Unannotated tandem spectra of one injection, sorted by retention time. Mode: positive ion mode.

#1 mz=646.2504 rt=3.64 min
137.0600   195
175.0751   61
187.0750   155
201.0914   150
265.0865   69
297.1122   999
298.1150   198
299.1240   67
303.1010   59
321.1126   121
333.1123   109
335.1270   180
347.1282   72
521.1965   62

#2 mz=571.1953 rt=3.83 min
131.0491   87
137.0598   818
151.0387   999
175.0397   234
199.0758   131
337.1050   96
362.1145   215
388.1310   151
390.1481   105
401.1371   110
497.1943   89
525.1899   211
569.1807   142
571.1916   264

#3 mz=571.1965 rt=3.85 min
89.0599   114
137.0597   629
151.0388   999
152.0434   123
175.0380   137
259.0967   118
337.1049   125
362.1153   308
363.1203   120
388.1302   237
389.1360   143
401.1419   145
525.1848   178
571.1900   158

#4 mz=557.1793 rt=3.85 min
89.0610   138
124.0801   48
133.0860   138
137.0587   57
144.0758   48
151.0401   117
177.1112   55
188.1022   36
210.1138   53
313.1025   37
391.1164   35
413.2433   36
523.2941   47
557.1785   999

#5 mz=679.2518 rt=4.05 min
89.0599   270
133.0887   156
137.0597   339
151.0392   999
153.0535   165
166.0905   172
191.0712   164
195.1362   182
259.0989   235
307.0973   232
325.1079   242
339.1262   222
437.1943   312
677.2355   300

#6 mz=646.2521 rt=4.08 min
137.0605   258
175.0764   189
187.0759   329
201.0913   322
297.1122   999
298.1175   160
299.1296   119
303.1023   125
321.1132   157
333.1119   299
335.1272   249
347.1276   183
437.1955   150
521.1958   146

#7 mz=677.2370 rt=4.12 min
137.0598   567
151.0388   999
265.0858   131
293.0819   428
297.1114   221
319.0980   168
325.1080   584
337.1430   738
351.1248   188
364.1315   619
365.1346   150
526.1960   340
527.2043   325
677.2399   267

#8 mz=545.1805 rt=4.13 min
137.0589   97
151.0390   999
153.0515   77
219.1017   65
221.1168   169
326.1207   63
333.1130   154
334.1142   86
347.1297   57
363.1185   97
364.1320   262
365.1341   136
366.1426   69
545.1756   106

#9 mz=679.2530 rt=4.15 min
137.0597   746
151.0383   835
153.0542   188
159.0426   290
297.1132   197
348.1485   237
351.1564   999
352.1607   212
364.1314   626
365.1340   196
385.1340   195
525.1879   230
526.1954   234
527.2028   215

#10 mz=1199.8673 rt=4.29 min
415.2826   999
416.2861   257
433.2935   71
807.5741   158
808.5776   84

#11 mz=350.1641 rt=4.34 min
123.0434   128
133.0647   320
137.0597   999
138.0646   108
147.9829   155
159.0422   142
160.9907   515
175.1120   540
179.0015   280
197.0133   132
203.0829   157
207.1376   124
298.0531   213
316.0611   209

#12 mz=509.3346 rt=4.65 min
166.0880   64
219.1756   55
328.1930   115
384.2533   999
385.2573   268
386.2589   54
506.3224   163
507.3285   95

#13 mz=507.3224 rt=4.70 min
382.2386   68
383.2453   999
384.2507   493
385.2554   94
507.3203   180

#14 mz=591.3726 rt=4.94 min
180.1022   217
181.1060   28
217.1290   35
293.2095   52
299.1396   128
300.1426   41
301.1539   578
302.1597   83
303.1691   33
323.1961   31
465.2317   32
533.3668   119
591.3726   999

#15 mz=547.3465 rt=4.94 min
135.1178   23
151.0427   27
237.2231   42
489.3420   108
490.3488   32
547.3462   999

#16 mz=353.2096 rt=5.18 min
130.9996   52
167.0442   57
186.0164   62
189.0044   49
200.0316   51
283.1018   56
335.1647   159
353.2085   999

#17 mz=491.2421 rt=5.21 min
131.0473   49
137.0601   999
138.0629   89
149.1314   49
151.0737   69
159.0788   72
165.0923   130
175.0767   90
189.0920   192
205.1227   57
215.1047   71
229.1224   57
299.1229   84
489.3714   112

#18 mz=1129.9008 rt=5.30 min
323.2740   50
341.2841   135
359.2952   999
360.2984   263

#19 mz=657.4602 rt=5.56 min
185.0106   143
199.0264   92
215.0565   96
271.0852   194
299.1147   231
336.1789   92
337.1816   999
338.1852   215
339.1824   394
340.1848   93
341.1802   131
355.1926   948
356.1958   196
357.1937   167

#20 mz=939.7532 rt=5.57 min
339.2207   242
340.2237   43
345.2381   145
357.2309   407
358.2354   65
375.2420   128
639.4866   999
640.4893   407
641.4920   98

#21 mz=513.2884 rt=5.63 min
95.0867   41
161.1329   51
170.1552   48
255.2097   999
256.2125   145
340.2710   42
397.3096   189
398.3153   63
411.2010   57
413.2049   56
415.3177   47

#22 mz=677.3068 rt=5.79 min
159.0411   419
160.0462   64
166.0886   44
213.0882   192
349.1415   546
350.1442   151
351.1555   999
352.1605   247
673.9166   57
677.3036   857

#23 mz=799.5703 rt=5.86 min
283.2630   88
337.2529   69
353.2458   46
355.2614   999
356.2635   243
357.2762   67
373.2707   125
709.5135   56
710.5242   43
727.5228   104
728.5237   74

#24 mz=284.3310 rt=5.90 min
115.9656   41
188.8576   46
190.8715   148
192.8715   75
200.8649   92
202.8660   74
206.8636   41
208.8819   77
213.8912   75
215.8891   83
218.8655   45
230.8665   46
233.8970   40
284.3303   999

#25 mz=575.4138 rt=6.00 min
151.1124   17
159.1155   23
173.1299   22
201.1635   24
226.0782   24
255.2086   20
276.0642   47
283.2661   20
395.3677   80
396.3698   33
413.3774   113
414.3785   27
572.0317   29
575.4134   999

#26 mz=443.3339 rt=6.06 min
98.9835   72
155.0094   280
165.0891   47
182.9480   34
184.9497   42
320.1960   28
335.1693   60
338.2037   83
339.2055   35
342.1166   65
357.1447   27
377.2664   39
443.3343   999

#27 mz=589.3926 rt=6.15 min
97.0664   49
142.9372   55
144.0760   69
165.0553   51
166.0887   69
283.1350   86
299.1377   58
309.2769   63
531.3830   56
558.0134   199
559.0178   80
587.2368   60
587.2904   91
589.3932   999

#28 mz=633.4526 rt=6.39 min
123.1181   51
124.0796   68
144.0798   100
166.0890   112
353.2319   58
615.4301   59
631.4392   107
633.4567   999

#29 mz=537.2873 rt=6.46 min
142.0284   41
170.1537   234
352.3090   35
436.2675   38
437.2702   140
497.2835   73
508.2488   35
509.2892   326
510.2925   108
522.2624   71
534.4291   57
535.3000   38
535.4328   50
537.2856   999

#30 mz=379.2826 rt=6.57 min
155.0137   72
165.0213   102
170.9935   88
172.9903   66
185.0210   67
198.9995   108
199.0284   84
201.0225   91
319.1987   98
334.1604   245
335.1617   106
336.1704   284
337.1674   134
379.2822   999

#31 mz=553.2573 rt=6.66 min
419.1841   46
420.1910   22
492.3953   14
550.6296   142
551.3357   19
551.6310   86
553.2560   999

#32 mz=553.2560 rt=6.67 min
419.1859   76
420.1862   21
550.6274   210
551.4181   18
551.6378   139
553.2568   999

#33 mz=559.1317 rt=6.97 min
109.0991   21
171.1512   37
224.0659   22
225.0421   21
225.0623   28
287.0135   15
301.2124   62
357.0659   32
559.1309   999

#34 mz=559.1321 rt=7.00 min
120.9658   42
171.1460   46
225.0614   41
268.9941   32
285.0096   35
301.0584   31
301.2156   47
357.0713   30
559.1304   999

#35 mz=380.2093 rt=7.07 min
131.0009   249
142.9990   235
153.0206   200
167.0366   279
170.9957   559
174.9896   439
181.0521   235
184.9858   246
185.0110   999
187.0064   296
189.0062   499
195.0674   189
199.0013   375
199.0263   473

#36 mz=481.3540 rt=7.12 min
191.0161   36
308.2945   184
313.2743   142
479.3268   35
481.3484   999

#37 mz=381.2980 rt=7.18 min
131.0002   407
142.9994   337
167.0373   332
170.9965   818
174.9891   637
181.0511   493
184.9849   425
185.0101   999
189.0058   778
191.0018   327
199.0023   361
199.0257   713
203.0211   342
381.2962   616

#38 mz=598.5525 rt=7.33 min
135.0788   32
145.1017   44
159.1160   65
165.0912   47
200.1653   561
201.1706   35
203.1423   30
221.1555   70
223.1493   29
312.3221   31
382.3608   51
383.3717   31
596.5900   30
598.5510   999

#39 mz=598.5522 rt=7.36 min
156.1349   26
164.9218   26
182.1547   32
200.1644   537
201.1665   114
382.3595   41
595.4246   40
598.5510   999

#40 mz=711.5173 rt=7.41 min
306.2906   27
337.2344   225
338.2376   83
414.2946   29
709.4962   105
711.5175   999

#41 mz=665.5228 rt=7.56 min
136.0639   114
311.2938   112
312.2880   123
439.2057   382
495.2671   739
496.2715   337
506.4996   89
524.5035   999
525.5088   366
551.3286   548
552.3276   170
607.3906   363
608.3937   154
663.4650   133

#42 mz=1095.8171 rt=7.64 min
811.5450   999
812.5489   499
813.5528   147

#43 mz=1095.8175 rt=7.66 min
811.5427   999
812.5474   433
813.5490   149

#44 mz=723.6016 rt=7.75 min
495.2578   44
551.3323   52
607.3959   57
685.4366   999
686.4407   328
687.4394   41
723.6033   240

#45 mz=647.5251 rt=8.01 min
163.1478   60
195.1395   71
219.2111   48
237.2209   85
247.1710   76
255.2327   59
261.1831   63
311.2744   67
321.2597   55
339.2710   122
340.2759   44
357.2793   999
358.2828   253
645.4915   242

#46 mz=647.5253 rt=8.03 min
163.1482   57
215.1807   55
219.2118   77
237.2218   70
247.1688   58
255.2326   66
261.1850   78
275.2004   60
311.2751   67
321.2599   55
339.2689   130
357.2795   999
358.2828   248
645.4921   153

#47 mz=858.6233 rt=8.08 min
110.0612   58
321.2587   77
339.2679   269
340.2705   57
357.2798   106
448.3214   999
449.3248   260
450.3262   51
466.3281   61
693.5143   41
695.5233   64
805.6014   44
822.5996   58

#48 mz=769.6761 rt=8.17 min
164.9857   124
179.0033   472
180.0047   118
180.9801   186
194.9988   208
196.9731   153
197.0143   133
210.9878   116
213.0033   140
229.0036   141
249.0842   120
435.2784   128
599.4619   181
769.6725   999

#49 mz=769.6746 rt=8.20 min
164.9849   166
179.0012   269
180.0006   125
180.9787   73
194.9971   282
197.0130   151
213.0075   130
229.0033   64
263.0945   67
436.2773   68
449.2943   105
488.2737   92
709.1764   78
769.6753   999

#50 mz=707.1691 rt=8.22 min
223.0644   40
267.0008   17
283.0453   19
299.0645   20
301.0597   31
343.0182   18
355.0708   53
356.0713   45
357.0698   59
358.0687   20
359.0295   20
361.0248   18
431.0859   27
707.1683   999

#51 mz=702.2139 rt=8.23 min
223.0633   410
281.0508   275
285.0106   189
299.0620   361
300.0612   137
341.0188   255
355.0692   999
356.0698   344
357.0698   222
359.0286   312
360.0284   148
371.1016   261
429.0891   209
430.0897   131

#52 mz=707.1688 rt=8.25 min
223.0625   30
225.0581   20
266.9995   18
283.0490   19
287.0080   22
301.0685   30
341.0148   29
355.0707   38
356.0700   49
357.0673   66
358.0654   19
372.0955   19
431.0871   30
707.1680   999

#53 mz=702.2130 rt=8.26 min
207.0329   166
223.0657   381
266.9990   170
281.0514   189
285.0068   231
299.0653   573
341.0161   248
355.0713   999
356.0683   442
357.0633   217
359.0293   390
360.0259   267
371.1005   183
429.0899   203

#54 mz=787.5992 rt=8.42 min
123.0809   44
148.0032   68
184.0735   183
187.0361   999
188.0381   59
205.0509   58
357.2818   41
486.2695   45
623.5543   105
717.5031   47
783.8626   62
785.1690   51
787.5996   667

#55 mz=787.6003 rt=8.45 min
109.1031   52
148.0032   61
184.0732   138
187.0361   999
188.0416   144
486.2746   56
487.2732   64
621.4407   47
623.5443   128
624.5592   104
625.5651   45
785.1655   69
785.5192   57
787.5979   481

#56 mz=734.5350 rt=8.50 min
107.0852   46
279.2315   51
317.2129   182
339.2693   32
357.2818   37
397.3088   51
454.2936   748
455.2994   231
621.4557   41
659.5044   38
731.4984   34
731.5471   80
732.5215   56
734.5320   999

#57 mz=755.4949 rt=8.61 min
177.1630   63
343.2249   77
357.2816   97
695.5259   327
696.5211   222
698.5363   63
717.5051   999
718.5022   535
719.5190   748
720.5220   412
721.5171   84
752.5392   88
753.5162   67
753.5833   92

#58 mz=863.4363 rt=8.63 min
321.2415   52
695.5217   999
696.5245   474
697.5318   117

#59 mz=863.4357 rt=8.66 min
321.2396   83
469.3289   141
470.3281   54
695.5212   999
696.5302   481
697.5338   294
698.5372   102

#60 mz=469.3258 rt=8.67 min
98.9858   182
104.9924   553
107.0859   72
123.0417   67
155.0108   509
409.3110   142
410.3027   78
466.5367   59
467.2957   53
469.3265   999

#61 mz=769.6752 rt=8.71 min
164.9875   88
167.0706   82
179.0007   386
179.9996   83
180.9812   125
194.9959   212
197.0113   169
210.9898   94
213.0065   187
229.0015   145
249.0782   99
264.0925   79
435.2754   122
769.6754   999

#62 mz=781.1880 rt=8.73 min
165.0919   25
223.0634   41
281.0522   24
299.0646   48
341.0178   24
355.0697   86
356.0725   75
357.0681   83
359.0266   24
371.1012   33
372.1012   30
373.0994   25
430.0910   28
781.1866   999

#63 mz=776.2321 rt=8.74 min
223.0654   290
267.0003   158
281.0525   241
285.0108   156
297.0836   112
299.0623   320
341.0190   300
355.0703   999
356.0717   314
357.0690   189
359.0283   254
371.1005   345
372.1030   115
429.0879   239

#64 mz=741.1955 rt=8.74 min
147.0657   396
149.0452   612
221.0829   240
225.0435   211
239.0949   258
281.0520   854
299.0629   999
300.0636   305
317.2111   404
341.0175   412
359.0279   539
361.0288   209
415.0363   328
739.5988   337

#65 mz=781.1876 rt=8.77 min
165.0906   86
187.0379   32
223.0645   43
299.0645   32
300.0667   37
301.0591   36
355.0698   119
356.0697   97
357.0668   96
358.0631   38
359.0299   57
371.1012   36
430.0952   33
781.1880   999

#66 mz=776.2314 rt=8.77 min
165.0912   225
223.0648   259
281.0505   272
285.0100   175
299.0594   325
341.0212   202
355.0717   999
356.0736   297
357.0646   207
359.0291   363
371.1024   289
372.1071   148
429.0887   271
445.1183   140

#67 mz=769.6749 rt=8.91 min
164.9878   87
167.0714   114
179.0016   246
180.9802   84
194.9953   191
196.9766   69
197.0115   207
198.9955   63
210.9923   101
213.0063   64
229.0018   193
249.0823   63
281.1049   91
769.6740   999

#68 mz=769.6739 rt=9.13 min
164.9862   115
167.0679   87
179.0019   250
180.0026   89
180.9842   113
194.9973   184
195.9952   82
196.9702   67
197.0127   142
210.9911   72
213.0071   92
229.0047   135
435.2820   89
769.6754   999

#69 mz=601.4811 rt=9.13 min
123.0404   46
135.1187   117
178.9950   59
180.0056   53
180.9791   54
194.9959   64
319.2252   557
320.2334   88
455.9887   56
558.0134   56
599.4242   58
599.4783   74
599.5452   94
601.4795   999

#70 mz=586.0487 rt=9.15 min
127.9848   56
147.1183   63
203.1502   57
263.1806   55
264.2687   63
393.9680   86
413.9807   62
455.9933   103
475.9925   200
558.0176   999
559.0201   135
582.5492   64
586.0495   252

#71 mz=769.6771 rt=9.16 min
164.9858   132
167.0688   81
179.0014   330
180.0043   69
180.9812   97
194.9976   218
197.0116   265
210.9914   85
213.0059   224
214.9852   72
229.0031   167
281.1057   105
449.2958   94
769.6730   999

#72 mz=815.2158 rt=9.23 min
147.0651   110
149.0443   180
221.0835   307
225.0434   128
239.0973   257
267.0006   206
281.0514   228
285.0096   182
299.0628   466
355.0700   999
356.0717   331
357.0683   210
359.0295   131
415.0331   117

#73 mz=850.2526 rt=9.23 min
223.0640   271
266.9979   122
281.0495   147
285.0118   182
297.0803   103
299.0620   347
341.0196   185
355.0702   999
356.0711   412
357.0703   218
359.0296   312
371.1010   336
429.0901   240
430.0895   129

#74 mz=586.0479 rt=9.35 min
197.0764   50
247.2425   98
264.2690   55
265.2566   58
283.2635   62
301.1518   57
393.9735   56
413.9779   47
455.9837   95
475.9912   87
503.0395   49
558.0151   999
559.0174   147
586.0483   300

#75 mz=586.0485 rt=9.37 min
123.0429   52
221.1518   49
223.0950   52
264.2678   90
265.2551   84
300.2875   76
393.9739   121
413.9755   50
455.9844   127
475.9889   66
558.0169   999
559.0161   132
583.5630   82
586.0491   317

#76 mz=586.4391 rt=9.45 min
306.1261   43
362.1913   142
418.2529   280
419.2555   124
474.3133   999
475.3164   304
476.3202   45
530.3755   411
531.3795   172
558.0174   182
586.4393   175

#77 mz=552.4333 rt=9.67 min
105.0688   41
145.0998   59
157.1002   83
159.1194   69
171.1189   55
175.1503   43
550.6295   999

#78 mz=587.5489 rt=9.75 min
121.0999   15
125.9926   22
197.1185   16
280.3018   20
306.2767   23
393.9700   26
411.9799   15
475.9897   51
494.0067   14
558.0164   307
559.0197   33
585.4506   120
586.0471   130
587.5482   999

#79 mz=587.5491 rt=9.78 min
264.2675   22
393.9702   23
455.9894   22
475.9937   33
538.0151   15
558.0187   331
559.0149   31
585.4532   89
586.0466   105
587.5494   999

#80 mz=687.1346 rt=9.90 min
121.1028   43
161.1307   47
684.4193   39
685.4395   120
687.1337   999
